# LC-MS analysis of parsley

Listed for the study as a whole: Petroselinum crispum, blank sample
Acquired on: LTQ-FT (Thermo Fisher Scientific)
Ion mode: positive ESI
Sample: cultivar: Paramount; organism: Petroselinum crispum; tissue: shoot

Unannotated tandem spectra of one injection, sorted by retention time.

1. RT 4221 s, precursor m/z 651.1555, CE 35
223.164 ; intensité 2
271.083 ; intensité 100
317.123 ; intensité 2
329.266 ; intensité 3
341.289 ; intensité 3
373.156 ; intensité 17
399.295 ; intensité 2
417.317 ; intensité 2
433.176 ; intensité 6
475.229 ; intensité 3
503.375 ; intensité 2
519.124 ; intensité 63
520.826 ; intensité 12
521.467 ; intensité 19
565.249 ; intensité 5
575.526 ; intensité 3
607.296 ; intensité 2
632.981 ; intensité 6

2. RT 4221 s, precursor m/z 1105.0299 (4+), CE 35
1033.836 ; intensité 20
1060.891 ; intensité 6
1070.797 ; intensité 100
1085.035 ; intensité 11
1118.258 ; intensité 10
1118.862 ; intensité 7
1156.481 ; intensité 40
1206.172 ; intensité 14
1234.997 ; intensité 17
1235.650 ; intensité 9
1328.766 ; intensité 33
1352.796 ; intensité 6
1371.949 ; intensité 7
1377.455 ; intensité 7
1378.069 ; intensité 53
1409.829 ; intensité 26
1410.753 ; intensité 6
1427.434 ; intensité 28

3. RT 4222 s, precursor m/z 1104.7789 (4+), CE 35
1033.210 ; intensité 7
1033.890 ; intensité 13
1060.934 ; intensité 6
1070.643 ; intensité 100
1117.952 ; intensité 13
1155.852 ; intensité 11
1156.522 ; intensité 30
1205.893 ; intensité 18
1234.897 ; intensité 21
1235.518 ; intensité 11
1328.121 ; intensité 18
1328.954 ; intensité 13
1377.467 ; intensité 33
1378.168 ; intensité 35
1409.505 ; intensité 19
1410.403 ; intensité 8
1426.975 ; intensité 19
1427.699 ; intensité 9

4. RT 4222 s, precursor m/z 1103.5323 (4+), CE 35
595.136 ; intensité 9
941.397 ; intensité 46
973.663 ; intensité 14
979.767 ; intensité 11
1069.431 ; intensité 100
1083.784 ; intensité 46
1090.711 ; intensité 21
1176.482 ; intensité 12
1204.416 ; intensité 14
1224.599 ; intensité 11
1233.410 ; intensité 12
1295.532 ; intensité 10
1315.965 ; intensité 9
1328.484 ; intensité 9
1376.374 ; intensité 39
1425.797 ; intensité 23
1732.068 ; intensité 9
1849.714 ; intensité 18

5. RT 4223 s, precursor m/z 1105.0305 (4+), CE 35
1033.745 ; intensité 29
1061.260 ; intensité 6
1070.829 ; intensité 100
1071.727 ; intensité 6
1085.493 ; intensité 5
1118.432 ; intensité 17
1156.706 ; intensité 33
1205.975 ; intensité 26
1235.297 ; intensité 23
1295.609 ; intensité 6
1328.373 ; intensité 11
1329.083 ; intensité 18
1377.880 ; intensité 45
1378.550 ; intensité 17
1409.005 ; intensité 5
1409.665 ; intensité 8
1410.508 ; intensité 21
1427.504 ; intensité 24

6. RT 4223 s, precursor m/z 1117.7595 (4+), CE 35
1077.004 ; intensité 18
1079.387 ; intensité 16
1083.526 ; intensité 15
1084.281 ; intensité 16
1098.982 ; intensité 25
1101.698 ; intensité 19
1299.403 ; intensité 20
1337.588 ; intensité 11
1338.465 ; intensité 37
1344.189 ; intensité 100
1344.986 ; intensité 17
1377.055 ; intensité 17
1382.420 ; intensité 14
1383.357 ; intensité 15
1405.434 ; intensité 13
1406.495 ; intensité 48
1412.027 ; intensité 92
1412.756 ; intensité 34

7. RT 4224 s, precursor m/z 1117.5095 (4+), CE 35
1046.586 ; intensité 9
1076.884 ; intensité 16
1079.146 ; intensité 13
1083.454 ; intensité 17
1099.003 ; intensité 16
1101.576 ; intensité 16
1103.926 ; intensité 16
1299.295 ; intensité 10
1337.917 ; intensité 35
1338.771 ; intensité 10
1343.572 ; intensité 32
1344.322 ; intensité 71
1382.191 ; intensité 14
1382.848 ; intensité 17
1405.611 ; intensité 31
1406.520 ; intensité 28
1411.299 ; intensité 21
1412.234 ; intensité 100

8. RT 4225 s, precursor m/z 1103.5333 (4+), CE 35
667.195 ; intensité 6
941.591 ; intensité 47
969.855 ; intensité 7
990.386 ; intensité 10
1033.337 ; intensité 12
1043.308 ; intensité 7
1065.299 ; intensité 8
1069.615 ; intensité 100
1154.932 ; intensité 8
1204.399 ; intensité 17
1233.790 ; intensité 11
1293.978 ; intensité 20
1300.512 ; intensité 15
1326.978 ; intensité 38
1375.964 ; intensité 15
1408.573 ; intensité 20
1425.698 ; intensité 16
1680.280 ; intensité 7

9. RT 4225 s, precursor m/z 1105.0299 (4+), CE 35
1033.740 ; intensité 23
1070.211 ; intensité 10
1070.819 ; intensité 100
1084.908 ; intensité 9
1118.345 ; intensité 7
1119.051 ; intensité 6
1156.695 ; intensité 31
1205.657 ; intensité 16
1206.435 ; intensité 11
1235.331 ; intensité 38
1296.433 ; intensité 7
1328.958 ; intensité 33
1377.471 ; intensité 8
1378.209 ; intensité 61
1409.422 ; intensité 17
1410.372 ; intensité 21
1426.976 ; intensité 11
1427.592 ; intensité 23

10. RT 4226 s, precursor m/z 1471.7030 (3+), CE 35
974.230 ; intensité 15
976.759 ; intensité 15
1133.705 ; intensité 17
1142.072 ; intensité 17
1152.035 ; intensité 15
1237.832 ; intensité 22
1294.281 ; intensité 17
1351.923 ; intensité 37
1399.596 ; intensité 40
1407.932 ; intensité 48
1408.626 ; intensité 100
1409.757 ; intensité 20
1426.133 ; intensité 53
1576.176 ; intensité 16
1594.485 ; intensité 84
1595.120 ; intensité 15
1708.951 ; intensité 14
1821.914 ; intensité 14

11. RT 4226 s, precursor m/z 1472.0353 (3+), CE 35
966.435 ; intensité 19
975.729 ; intensité 17
1180.915 ; intensité 11
1237.859 ; intensité 15
1294.716 ; intensité 39
1295.612 ; intensité 43
1342.801 ; intensité 12
1351.458 ; intensité 31
1352.743 ; intensité 25
1382.238 ; intensité 13
1408.411 ; intensité 84
1409.314 ; intensité 100
1410.293 ; intensité 14
1593.819 ; intensité 24
1594.550 ; intensité 41
1595.484 ; intensité 30
1596.113 ; intensité 12
1822.833 ; intensité 13

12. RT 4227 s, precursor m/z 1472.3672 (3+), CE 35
1229.812 ; intensité 5
1237.982 ; intensité 5
1238.693 ; intensité 7
1294.916 ; intensité 34
1352.542 ; intensité 10
1400.240 ; intensité 5
1408.233 ; intensité 8
1409.346 ; intensité 100
1410.350 ; intensité 17
1426.606 ; intensité 5
1427.232 ; intensité 10
1590.506 ; intensité 5
1594.398 ; intensité 17
1595.625 ; intensité 25
1596.521 ; intensité 9
1823.742 ; intensité 12
1824.850 ; intensité 9
1936.565 ; intensité 5

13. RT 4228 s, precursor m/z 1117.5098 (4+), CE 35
1079.079 ; intensité 10
1083.589 ; intensité 19
1084.405 ; intensité 9
1098.483 ; intensité 9
1099.360 ; intensité 12
1101.521 ; intensité 15
1103.950 ; intensité 22
1299.330 ; intensité 12
1337.563 ; intensité 22
1338.322 ; intensité 27
1343.732 ; intensité 61
1344.559 ; intensité 30
1367.277 ; intensité 15
1376.736 ; intensité 14
1382.705 ; intensité 20
1406.156 ; intensité 37
1411.303 ; intensité 9
1412.159 ; intensité 100

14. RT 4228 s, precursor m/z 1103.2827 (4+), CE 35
603.238 ; intensité 10
809.494 ; intensité 9
940.235 ; intensité 15
941.770 ; intensité 15
995.892 ; intensité 14
1030.319 ; intensité 20
1032.303 ; intensité 21
1044.453 ; intensité 17
1054.386 ; intensité 24
1069.351 ; intensité 100
1083.762 ; intensité 18
1093.786 ; intensité 25
1154.358 ; intensité 35
1260.617 ; intensité 14
1320.000 ; intensité 12
1376.304 ; intensité 43
1425.699 ; intensité 32
1989.486 ; intensité 27

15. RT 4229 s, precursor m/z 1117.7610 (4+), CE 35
1079.620 ; intensité 13
1083.354 ; intensité 12
1084.203 ; intensité 12
1098.886 ; intensité 15
1099.721 ; intensité 10
1101.756 ; intensité 11
1103.813 ; intensité 24
1229.820 ; intensité 10
1337.831 ; intensité 21
1338.703 ; intensité 23
1344.094 ; intensité 58
1344.843 ; intensité 17
1377.223 ; intensité 11
1382.704 ; intensité 17
1405.913 ; intensité 22
1406.591 ; intensité 26
1411.432 ; intensité 10
1412.465 ; intensité 100

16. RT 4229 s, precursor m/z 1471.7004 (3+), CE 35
655.429 ; intensité 25
1237.612 ; intensité 19
1294.592 ; intensité 25
1342.739 ; intensité 32
1351.426 ; intensité 30
1352.152 ; intensité 33
1383.756 ; intensité 32
1400.051 ; intensité 38
1408.172 ; intensité 100
1408.912 ; intensité 94
1409.809 ; intensité 35
1447.695 ; intensité 31
1594.828 ; intensité 35
1643.012 ; intensité 26
1709.665 ; intensité 21
1733.466 ; intensité 24
1823.032 ; intensité 24
1936.811 ; intensité 19

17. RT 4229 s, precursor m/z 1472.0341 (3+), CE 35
1232.381 ; intensité 5
1286.354 ; intensité 8
1294.676 ; intensité 17
1295.603 ; intensité 16
1351.606 ; intensité 18
1352.552 ; intensité 6
1370.274 ; intensité 5
1400.046 ; intensité 5
1408.160 ; intensité 17
1409.097 ; intensité 100
1420.917 ; intensité 7
1594.170 ; intensité 10
1594.803 ; intensité 5
1595.557 ; intensité 15
1596.634 ; intensité 5
1709.878 ; intensité 5
1822.777 ; intensité 6
1987.904 ; intensité 4

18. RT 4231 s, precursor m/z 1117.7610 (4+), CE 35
1076.926 ; intensité 14
1079.398 ; intensité 17
1083.779 ; intensité 26
1098.637 ; intensité 15
1099.496 ; intensité 27
1101.692 ; intensité 23
1104.003 ; intensité 31
1338.010 ; intensité 43
1338.737 ; intensité 25
1343.760 ; intensité 52
1344.495 ; intensité 71
1376.767 ; intensité 16
1382.507 ; intensité 25
1383.277 ; intensité 14
1405.850 ; intensité 35
1406.587 ; intensité 32
1411.950 ; intensité 100
1412.796 ; intensité 42

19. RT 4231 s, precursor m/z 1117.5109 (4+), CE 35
1074.768 ; intensité 11
1076.867 ; intensité 13
1079.427 ; intensité 13
1083.769 ; intensité 23
1098.697 ; intensité 29
1101.468 ; intensité 14
1103.995 ; intensité 21
1337.388 ; intensité 13
1338.191 ; intensité 39
1343.243 ; intensité 14
1344.157 ; intensité 100
1367.179 ; intensité 14
1376.149 ; intensité 11
1376.981 ; intensité 13
1382.911 ; intensité 17
1406.076 ; intensité 40
1411.581 ; intensité 54
1412.322 ; intensité 69

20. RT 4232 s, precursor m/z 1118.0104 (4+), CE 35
1077.297 ; intensité 22
1079.494 ; intensité 24
1084.026 ; intensité 36
1098.653 ; intensité 25
1099.552 ; intensité 25
1101.724 ; intensité 17
1104.421 ; intensité 17
1338.294 ; intensité 55
1343.656 ; intensité 27
1344.352 ; intensité 77
1344.986 ; intensité 39
1376.754 ; intensité 16
1382.542 ; intensité 18
1383.351 ; intensité 21
1405.764 ; intensité 19
1406.559 ; intensité 62
1411.942 ; intensité 100
1412.762 ; intensité 82

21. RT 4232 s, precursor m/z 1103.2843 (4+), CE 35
691.449 ; intensité 25
717.238 ; intensité 22
793.687 ; intensité 31
810.449 ; intensité 27
811.506 ; intensité 27
883.990 ; intensité 35
922.719 ; intensité 31
935.983 ; intensité 25
937.540 ; intensité 23
940.544 ; intensité 94
1043.594 ; intensité 27
1069.003 ; intensité 100
1069.670 ; intensité 66
1155.199 ; intensité 74
1204.468 ; intensité 41
1340.182 ; intensité 44
1376.741 ; intensité 45
1425.414 ; intensité 49

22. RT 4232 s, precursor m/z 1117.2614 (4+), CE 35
1076.686 ; intensité 12
1079.452 ; intensité 12
1083.191 ; intensité 11
1084.071 ; intensité 15
1103.229 ; intensité 12
1228.681 ; intensité 7
1299.000 ; intensité 13
1337.294 ; intensité 13
1338.091 ; intensité 28
1343.030 ; intensité 13
1344.006 ; intensité 60
1345.069 ; intensité 7
1366.663 ; intensité 9
1376.535 ; intensité 13
1382.153 ; intensité 17
1405.545 ; intensité 14
1406.269 ; intensité 23
1411.814 ; intensité 100

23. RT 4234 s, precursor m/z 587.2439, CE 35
283.259 ; intensité 8
305.236 ; intensité 18
345.159 ; intensité 6
369.347 ; intensité 5
377.406 ; intensité 4
387.379 ; intensité 5
404.352 ; intensité 9
405.283 ; intensité 100
406.327 ; intensité 15
407.392 ; intensité 6
514.379 ; intensité 7
515.398 ; intensité 8
525.394 ; intensité 6
543.438 ; intensité 10
559.401 ; intensité 15
569.369 ; intensité 30
571.356 ; intensité 5
572.420 ; intensité 10

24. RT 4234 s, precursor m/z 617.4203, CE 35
207.228 ; intensité 2
209.117 ; intensité 3
221.213 ; intensité 11
225.178 ; intensité 4
359.288 ; intensité 2
364.354 ; intensité 3
391.354 ; intensité 3
415.379 ; intensité 3
419.479 ; intensité 2
459.396 ; intensité 3
497.528 ; intensité 2
507.537 ; intensité 2
511.577 ; intensité 2
525.427 ; intensité 100
543.581 ; intensité 2
563.388 ; intensité 3
581.538 ; intensité 8
599.440 ; intensité 37

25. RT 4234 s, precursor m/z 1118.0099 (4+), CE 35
1008.537 ; intensité 10
1079.722 ; intensité 15
1084.071 ; intensité 22
1098.940 ; intensité 19
1099.851 ; intensité 12
1101.724 ; intensité 16
1103.826 ; intensité 12
1299.665 ; intensité 9
1338.253 ; intensité 28
1338.910 ; intensité 17
1344.058 ; intensité 46
1344.818 ; intensité 40
1367.793 ; intensité 15
1377.161 ; intensité 11
1382.923 ; intensité 26
1406.028 ; intensité 20
1406.822 ; intensité 19
1412.434 ; intensité 100

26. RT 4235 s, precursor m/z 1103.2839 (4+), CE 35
822.063 ; intensité 29
847.552 ; intensité 35
851.244 ; intensité 47
909.702 ; intensité 33
940.750 ; intensité 100
985.068 ; intensité 31
1032.407 ; intensité 76
1069.529 ; intensité 73
1073.289 ; intensité 53
1117.953 ; intensité 100
1222.280 ; intensité 31
1235.712 ; intensité 29
1274.909 ; intensité 37
1293.281 ; intensité 33
1326.865 ; intensité 57
1410.778 ; intensité 39
1425.319 ; intensité 99
1624.005 ; intensité 31

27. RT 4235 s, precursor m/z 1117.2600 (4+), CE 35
1076.597 ; intensité 24
1079.258 ; intensité 12
1083.718 ; intensité 22
1098.950 ; intensité 18
1103.442 ; intensité 14
1337.503 ; intensité 15
1338.166 ; intensité 28
1343.458 ; intensité 48
1344.211 ; intensité 36
1366.658 ; intensité 10
1367.547 ; intensité 12
1376.060 ; intensité 12
1376.951 ; intensité 10
1382.146 ; intensité 20
1405.947 ; intensité 51
1410.688 ; intensité 14
1411.733 ; intensité 100
1412.630 ; intensité 13

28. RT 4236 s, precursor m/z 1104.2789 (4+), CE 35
941.560 ; intensité 8
1033.324 ; intensité 21
1070.154 ; intensité 100
1071.327 ; intensité 6
1084.474 ; intensité 6
1117.313 ; intensité 8
1118.115 ; intensité 9
1155.819 ; intensité 27
1205.003 ; intensité 15
1234.350 ; intensité 34
1294.798 ; intensité 5
1327.874 ; intensité 27
1370.859 ; intensité 7
1377.180 ; intensité 61
1408.510 ; intensité 8
1409.411 ; intensité 14
1426.138 ; intensité 7
1426.745 ; intensité 15

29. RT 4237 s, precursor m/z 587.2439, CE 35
283.168 ; intensité 8
305.270 ; intensité 17
345.272 ; intensité 8
369.274 ; intensité 8
387.300 ; intensité 7
404.481 ; intensité 15
405.305 ; intensité 100
406.267 ; intensité 18
407.416 ; intensité 6
513.253 ; intensité 5
514.387 ; intensité 9
515.473 ; intensité 7
525.385 ; intensité 9
543.472 ; intensité 11
559.386 ; intensité 17
569.349 ; intensité 33
571.357 ; intensité 7
572.442 ; intensité 10

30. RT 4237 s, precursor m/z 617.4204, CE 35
197.199 ; intensité 3
203.138 ; intensité 4
209.197 ; intensité 3
221.159 ; intensité 12
223.195 ; intensité 4
225.158 ; intensité 7
247.090 ; intensité 2
299.310 ; intensité 2
339.218 ; intensité 2
391.396 ; intensité 2
429.505 ; intensité 2
459.564 ; intensité 3
511.531 ; intensité 3
525.521 ; intensité 100
563.463 ; intensité 6
581.507 ; intensité 13
583.374 ; intensité 2
599.407 ; intensité 41

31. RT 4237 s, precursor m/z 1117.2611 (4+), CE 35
1076.356 ; intensité 19
1077.012 ; intensité 18
1079.256 ; intensité 14
1083.736 ; intensité 37
1095.074 ; intensité 13
1098.693 ; intensité 27
1103.679 ; intensité 18
1337.853 ; intensité 45
1343.083 ; intensité 25
1344.003 ; intensité 100
1366.805 ; intensité 20
1382.711 ; intensité 17
1399.911 ; intensité 16
1405.331 ; intensité 33
1405.961 ; intensité 33
1410.928 ; intensité 15
1411.703 ; intensité 98
1412.367 ; intensité 18

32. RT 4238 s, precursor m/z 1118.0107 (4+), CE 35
1077.009 ; intensité 16
1079.833 ; intensité 14
1083.688 ; intensité 24
1084.477 ; intensité 14
1099.124 ; intensité 20
1101.667 ; intensité 15
1103.736 ; intensité 12
1104.404 ; intensité 15
1299.349 ; intensité 12
1338.479 ; intensité 52
1343.705 ; intensité 14
1344.570 ; intensité 100
1367.588 ; intensité 12
1383.005 ; intensité 28
1405.953 ; intensité 13
1406.644 ; intensité 33
1412.128 ; intensité 76
1412.830 ; intensité 55

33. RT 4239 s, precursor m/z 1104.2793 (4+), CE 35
941.577 ; intensité 17
1032.972 ; intensité 24
1070.049 ; intensité 100
1070.999 ; intensité 14
1084.209 ; intensité 9
1117.672 ; intensité 13
1155.450 ; intensité 28
1156.380 ; intensité 16
1204.988 ; intensité 30
1234.652 ; intensité 29
1295.078 ; intensité 8
1327.860 ; intensité 46
1371.392 ; intensité 7
1377.044 ; intensité 80
1408.585 ; intensité 12
1409.258 ; intensité 17
1417.005 ; intensité 7
1426.519 ; intensité 28

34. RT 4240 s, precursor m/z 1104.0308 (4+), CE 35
923.240 ; intensité 8
941.473 ; intensité 32
1032.999 ; intensité 27
1059.866 ; intensité 7
1070.022 ; intensité 100
1084.756 ; intensité 8
1117.614 ; intensité 25
1155.271 ; intensité 19
1156.046 ; intensité 13
1204.636 ; intensité 28
1234.186 ; intensité 32
1327.906 ; intensité 52
1351.502 ; intensité 7
1377.095 ; intensité 63
1408.470 ; intensité 17
1409.232 ; intensité 11
1426.464 ; intensité 19
1626.354 ; intensité 10

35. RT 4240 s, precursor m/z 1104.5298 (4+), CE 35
941.563 ; intensité 8
1033.243 ; intensité 21
1070.267 ; intensité 100
1071.298 ; intensité 5
1072.700 ; intensité 5
1084.541 ; intensité 5
1117.690 ; intensité 10
1155.861 ; intensité 27
1205.293 ; intensité 21
1234.558 ; intensité 27
1328.008 ; intensité 28
1352.052 ; intensité 5
1376.944 ; intensité 10
1377.591 ; intensité 41
1408.467 ; intensité 7
1409.346 ; intensité 19
1426.594 ; intensité 22
1590.643 ; intensité 5

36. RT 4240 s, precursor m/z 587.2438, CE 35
283.191 ; intensité 9
305.177 ; intensité 21
345.154 ; intensité 8
369.320 ; intensité 7
377.268 ; intensité 7
387.236 ; intensité 6
404.478 ; intensité 21
405.279 ; intensité 100
406.301 ; intensité 16
407.345 ; intensité 6
514.407 ; intensité 9
515.447 ; intensité 8
525.486 ; intensité 7
543.359 ; intensité 12
559.379 ; intensité 19
568.545 ; intensité 7
569.380 ; intensité 31
572.383 ; intensité 9

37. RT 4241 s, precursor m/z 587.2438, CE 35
283.194 ; intensité 8
305.151 ; intensité 17
345.195 ; intensité 7
359.303 ; intensité 5
361.335 ; intensité 5
369.277 ; intensité 7
387.206 ; intensité 6
405.270 ; intensité 100
406.273 ; intensité 31
407.363 ; intensité 7
514.396 ; intensité 8
515.456 ; intensité 8
525.320 ; intensité 7
543.360 ; intensité 12
559.364 ; intensité 14
569.351 ; intensité 29
570.370 ; intensité 11
572.398 ; intensité 7

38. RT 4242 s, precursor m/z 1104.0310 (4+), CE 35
941.374 ; intensité 15
1021.843 ; intensité 7
1028.387 ; intensité 9
1033.013 ; intensité 11
1069.883 ; intensité 100
1070.808 ; intensité 12
1084.406 ; intensité 6
1117.396 ; intensité 11
1155.594 ; intensité 35
1204.720 ; intensité 17
1234.241 ; intensité 36
1327.565 ; intensité 29
1352.154 ; intensité 5
1370.984 ; intensité 10
1377.002 ; intensité 46
1408.528 ; intensité 15
1409.349 ; intensité 9
1426.083 ; intensité 27

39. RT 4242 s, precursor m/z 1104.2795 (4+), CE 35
941.399 ; intensité 14
1033.261 ; intensité 21
1070.222 ; intensité 99
1084.448 ; intensité 16
1117.386 ; intensité 16
1155.619 ; intensité 41
1156.536 ; intensité 9
1205.126 ; intensité 37
1234.593 ; intensité 37
1294.762 ; intensité 8
1327.775 ; intensité 31
1351.938 ; intensité 11
1370.903 ; intensité 11
1377.053 ; intensité 100
1409.261 ; intensité 30
1426.254 ; intensité 39
1426.952 ; intensité 12
1732.714 ; intensité 9

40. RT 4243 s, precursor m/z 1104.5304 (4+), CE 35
941.588 ; intensité 9
1033.256 ; intensité 36
1065.704 ; intensité 8
1069.839 ; intensité 17
1070.470 ; intensité 100
1071.541 ; intensité 13
1117.412 ; intensité 9
1118.157 ; intensité 23
1155.860 ; intensité 45
1205.171 ; intensité 41
1234.632 ; intensité 42
1294.790 ; intensité 10
1328.089 ; intensité 48
1377.416 ; intensité 98
1409.040 ; intensité 37
1409.737 ; intensité 16
1426.419 ; intensité 19
1427.066 ; intensité 11

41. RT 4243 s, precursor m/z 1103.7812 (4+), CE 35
793.638 ; intensité 32
941.531 ; intensité 48
955.524 ; intensité 13
1032.629 ; intensité 27
1069.693 ; intensité 100
1084.067 ; intensité 24
1085.392 ; intensité 16
1155.333 ; intensité 27
1234.432 ; intensité 27
1295.537 ; intensité 10
1327.427 ; intensité 28
1351.648 ; intensité 12
1370.417 ; intensité 22
1376.523 ; intensité 71
1377.219 ; intensité 28
1407.582 ; intensité 12
1408.747 ; intensité 18
1425.878 ; intensité 13

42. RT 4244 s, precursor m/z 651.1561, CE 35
271.110 ; intensité 100
345.139 ; intensité 1
403.165 ; intensité 2
433.155 ; intensité 5
475.254 ; intensité 4
501.309 ; intensité 1
519.215 ; intensité 62
565.112 ; intensité 4
607.328 ; intensité 1
618.327 ; intensité 1
632.297 ; intensité 1
633.185 ; intensité 3

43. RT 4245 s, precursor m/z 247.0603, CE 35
217.062 ; intensité 3
231.987 ; intensité 100

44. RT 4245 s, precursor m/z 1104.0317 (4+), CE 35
793.542 ; intensité 12
941.542 ; intensité 23
1033.146 ; intensité 35
1069.898 ; intensité 100
1084.587 ; intensité 8
1118.026 ; intensité 8
1155.415 ; intensité 28
1204.691 ; intensité 33
1234.205 ; intensité 25
1294.652 ; intensité 12
1326.942 ; intensité 10
1351.808 ; intensité 9
1376.817 ; intensité 87
1408.686 ; intensité 29
1409.644 ; intensité 10
1426.184 ; intensité 41
1482.482 ; intensité 8
1676.058 ; intensité 8

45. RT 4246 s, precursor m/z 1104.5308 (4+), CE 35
941.528 ; intensité 19
1033.311 ; intensité 27
1070.271 ; intensité 100
1084.708 ; intensité 9
1117.860 ; intensité 11
1155.733 ; intensité 22
1205.330 ; intensité 15
1234.575 ; intensité 46
1295.207 ; intensité 7
1313.653 ; intensité 5
1327.572 ; intensité 6
1328.174 ; intensité 20
1377.431 ; intensité 70
1408.513 ; intensité 5
1409.224 ; intensité 20
1409.979 ; intensité 9
1426.642 ; intensité 24
1733.599 ; intensité 6

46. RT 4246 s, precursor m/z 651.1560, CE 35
271.091 ; intensité 100
403.264 ; intensité 3
433.217 ; intensité 5
475.190 ; intensité 3
519.169 ; intensité 69
565.188 ; intensité 5
607.239 ; intensité 1
633.311 ; intensité 2

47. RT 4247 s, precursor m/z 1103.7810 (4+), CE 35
793.486 ; intensité 28
923.499 ; intensité 9
941.480 ; intensité 60
955.291 ; intensité 14
1038.780 ; intensité 8
1069.951 ; intensité 100
1083.622 ; intensité 9
1155.359 ; intensité 20
1233.720 ; intensité 26
1327.132 ; intensité 17
1353.020 ; intensité 9
1359.842 ; intensité 9
1370.465 ; intensité 12
1376.509 ; intensité 50
1408.334 ; intensité 12
1409.133 ; intensité 32
1425.721 ; intensité 22
1482.320 ; intensité 12

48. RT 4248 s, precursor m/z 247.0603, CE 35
217.091 ; intensité 3
232.007 ; intensité 100

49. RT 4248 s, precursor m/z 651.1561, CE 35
271.160 ; intensité 100
313.253 ; intensité 2
403.221 ; intensité 2
433.145 ; intensité 3
475.188 ; intensité 4
501.242 ; intensité 1
519.212 ; intensité 63
565.249 ; intensité 7
632.770 ; intensité 1
633.426 ; intensité 2

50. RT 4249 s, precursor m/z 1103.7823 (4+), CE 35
793.453 ; intensité 17
811.576 ; intensité 13
941.502 ; intensité 100
1069.688 ; intensité 68
1070.639 ; intensité 11
1084.283 ; intensité 10
1117.488 ; intensité 16
1155.183 ; intensité 14
1155.839 ; intensité 14
1233.970 ; intensité 18
1294.557 ; intensité 10
1311.329 ; intensité 12
1320.829 ; intensité 13
1327.421 ; intensité 17
1333.672 ; intensité 10
1376.377 ; intensité 48
1408.634 ; intensité 12
1425.965 ; intensité 14

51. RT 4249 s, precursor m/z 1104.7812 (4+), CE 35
941.895 ; intensité 5
942.704 ; intensité 7
1033.433 ; intensité 26
1065.893 ; intensité 6
1070.568 ; intensité 100
1118.092 ; intensité 12
1156.242 ; intensité 23
1205.683 ; intensité 31
1234.862 ; intensité 25
1295.631 ; intensité 4
1328.378 ; intensité 23
1377.548 ; intensité 37
1378.311 ; intensité 5
1409.329 ; intensité 20
1410.363 ; intensité 5
1427.035 ; intensité 24
1734.241 ; intensité 4
1991.993 ; intensité 4

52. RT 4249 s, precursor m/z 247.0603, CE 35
217.062 ; intensité 3
232.038 ; intensité 100
233.032 ; intensité 18

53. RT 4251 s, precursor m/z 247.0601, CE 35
217.063 ; intensité 3
232.010 ; intensité 100

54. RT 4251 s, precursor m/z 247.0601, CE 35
217.084 ; intensité 4
232.057 ; intensité 100
233.020 ; intensité 18

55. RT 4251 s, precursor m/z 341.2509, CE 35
108.878 ; intensité 2
121.027 ; intensité 2
135.132 ; intensité 3
146.981 ; intensité 3
161.035 ; intensité 2
163.046 ; intensité 2
173.085 ; intensité 2
175.072 ; intensité 2
203.227 ; intensité 1
217.045 ; intensité 1
231.092 ; intensité 2
245.233 ; intensité 1
247.273 ; intensité 5
295.273 ; intensité 2
299.153 ; intensité 2
305.319 ; intensité 2
312.359 ; intensité 2
323.336 ; intensité 100

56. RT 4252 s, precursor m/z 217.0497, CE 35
114.984 ; intensité 1
117.035 ; intensité 1
144.996 ; intensité 2
161.011 ; intensité 19
173.056 ; intensité 14
188.948 ; intensité 100
201.955 ; intensité 90

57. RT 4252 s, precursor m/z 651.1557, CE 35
271.128 ; intensité 100
272.200 ; intensité 37
403.284 ; intensité 1
433.092 ; intensité 1
475.226 ; intensité 3
476.285 ; intensité 3
484.119 ; intensité 2
519.170 ; intensité 45
520.245 ; intensité 42
544.122 ; intensité 1
565.007 ; intensité 4
566.051 ; intensité 4
593.435 ; intensité 1
596.936 ; intensité 1
633.450 ; intensité 5
634.297 ; intensité 2

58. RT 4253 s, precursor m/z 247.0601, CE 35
217.195 ; intensité 3
232.078 ; intensité 100
233.002 ; intensité 9

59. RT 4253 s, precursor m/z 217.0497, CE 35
117.054 ; intensité 2
143.036 ; intensité 1
145.121 ; intensité 1
160.929 ; intensité 13
172.984 ; intensité 14
188.937 ; intensité 73
201.928 ; intensité 100
217.053 ; intensité 2

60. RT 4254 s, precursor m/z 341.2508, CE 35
108.944 ; intensité 2
121.074 ; intensité 3
133.021 ; intensité 1
135.040 ; intensité 4
148.995 ; intensité 2
161.053 ; intensité 2
163.022 ; intensité 1
177.018 ; intensité 1
189.026 ; intensité 1
217.215 ; intensité 3
245.254 ; intensité 2
247.243 ; intensité 7
299.313 ; intensité 2
305.202 ; intensité 2
312.248 ; intensité 2
323.331 ; intensité 100
332.195 ; intensité 1

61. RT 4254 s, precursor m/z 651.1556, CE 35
271.082 ; intensité 100
272.146 ; intensité 31
327.345 ; intensité 1
403.294 ; intensité 3
433.072 ; intensité 5
434.161 ; intensité 2
475.319 ; intensité 3
476.554 ; intensité 1
519.126 ; intensité 58
520.225 ; intensité 35
529.276 ; intensité 1
565.148 ; intensité 7
566.194 ; intensité 2
607.277 ; intensité 2
618.518 ; intensité 1
633.267 ; intensité 5
634.187 ; intensité 4

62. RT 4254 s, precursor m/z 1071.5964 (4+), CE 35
409.343 ; intensité 26
842.950 ; intensité 17
908.543 ; intensité 59
1025.627 ; intensité 14
1053.094 ; intensité 15
1074.461 ; intensité 37
1116.418 ; intensité 15
1183.020 ; intensité 13
1206.035 ; intensité 14
1234.723 ; intensité 76
1235.561 ; intensité 24
1259.639 ; intensité 44
1292.500 ; intensité 100
1300.920 ; intensité 16
1315.455 ; intensité 16
1321.419 ; intensité 20
1364.585 ; intensité 26
1370.869 ; intensité 17

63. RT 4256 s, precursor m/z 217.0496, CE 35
116.990 ; intensité 2
145.039 ; intensité 2
160.958 ; intensité 9
172.950 ; intensité 13
188.229 ; intensité 3
188.954 ; intensité 49
201.970 ; intensité 100

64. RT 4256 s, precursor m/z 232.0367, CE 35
174.977 ; intensité 2
216.974 ; intensité 100

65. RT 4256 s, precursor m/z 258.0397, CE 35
76.872 ; intensité 16
82.939 ; intensité 6
143.046 ; intensité 8
164.094 ; intensité 7
179.025 ; intensité 14
187.118 ; intensité 9
197.117 ; intensité 7
198.182 ; intensité 6
209.888 ; intensité 7
213.223 ; intensité 15
213.946 ; intensité 7
215.924 ; intensité 7
216.860 ; intensité 21
229.085 ; intensité 12
237.232 ; intensité 6
239.151 ; intensité 100
246.058 ; intensité 18
251.060 ; intensité 40

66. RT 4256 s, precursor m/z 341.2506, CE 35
107.004 ; intensité 1
109.084 ; intensité 2
121.053 ; intensité 2
135.100 ; intensité 3
146.964 ; intensité 2
161.066 ; intensité 2
173.015 ; intensité 1
217.174 ; intensité 3
241.050 ; intensité 1
247.261 ; intensité 9
259.150 ; intensité 1
299.226 ; intensité 2
300.014 ; intensité 2
305.323 ; intensité 3
322.259 ; intensité 2
323.261 ; intensité 100

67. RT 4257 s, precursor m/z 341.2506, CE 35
247.270 ; intensité 2
302.056 ; intensité 1
307.298 ; intensité 4
325.277 ; intensité 100

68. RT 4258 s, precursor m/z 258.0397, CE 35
94.908 ; intensité 3
109.123 ; intensité 9
142.915 ; intensité 16
143.995 ; intensité 3
155.124 ; intensité 4
156.953 ; intensité 11
201.064 ; intensité 5
211.143 ; intensité 6
239.254 ; intensité 64
251.014 ; intensité 100

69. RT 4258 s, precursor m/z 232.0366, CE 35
175.016 ; intensité 3
216.986 ; intensité 100

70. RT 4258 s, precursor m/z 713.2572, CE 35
216.933 ; intensité 41
271.235 ; intensité 36
321.176 ; intensité 100
323.297 ; intensité 62
341.137 ; intensité 49
353.253 ; intensité 24
446.777 ; intensité 24
501.200 ; intensité 25
549.160 ; intensité 27
589.039 ; intensité 51
598.496 ; intensité 31
626.605 ; intensité 37
653.558 ; intensité 45
665.127 ; intensité 24
668.721 ; intensité 49
681.411 ; intensité 23
694.142 ; intensité 24
695.091 ; intensité 61

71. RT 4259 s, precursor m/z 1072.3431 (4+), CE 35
409.315 ; intensité 6
778.831 ; intensité 10
779.452 ; intensité 8
830.906 ; intensité 5
843.830 ; intensité 10
852.297 ; intensité 6
908.661 ; intensité 60
909.465 ; intensité 9
1215.992 ; intensité 5
1225.996 ; intensité 10
1234.937 ; intensité 100
1236.067 ; intensité 32
1259.094 ; intensité 6
1260.001 ; intensité 5
1292.612 ; intensité 40
1321.882 ; intensité 6
1364.549 ; intensité 6
1611.038 ; intensité 6

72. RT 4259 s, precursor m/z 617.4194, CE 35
197.200 ; intensité 4
206.960 ; intensité 3
209.106 ; intensité 3
221.106 ; intensité 9
225.171 ; intensité 5
287.218 ; intensité 4
299.227 ; intensité 8
364.373 ; intensité 3
371.326 ; intensité 4
429.249 ; intensité 3
507.434 ; intensité 3
525.488 ; intensité 100
538.000 ; intensité 4
555.563 ; intensité 3
573.321 ; intensité 5
581.476 ; intensité 14
589.593 ; intensité 3
599.449 ; intensité 41

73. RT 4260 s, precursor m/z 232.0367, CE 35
175.040 ; intensité 3
203.039 ; intensité 1
216.987 ; intensité 100

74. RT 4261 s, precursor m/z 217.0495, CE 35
115.101 ; intensité 1
117.082 ; intensité 2
145.144 ; intensité 1
161.067 ; intensité 3
173.074 ; intensité 14
174.154 ; intensité 1
189.043 ; intensité 12
190.136 ; intensité 2
202.006 ; intensité 100
202.999 ; intensité 8
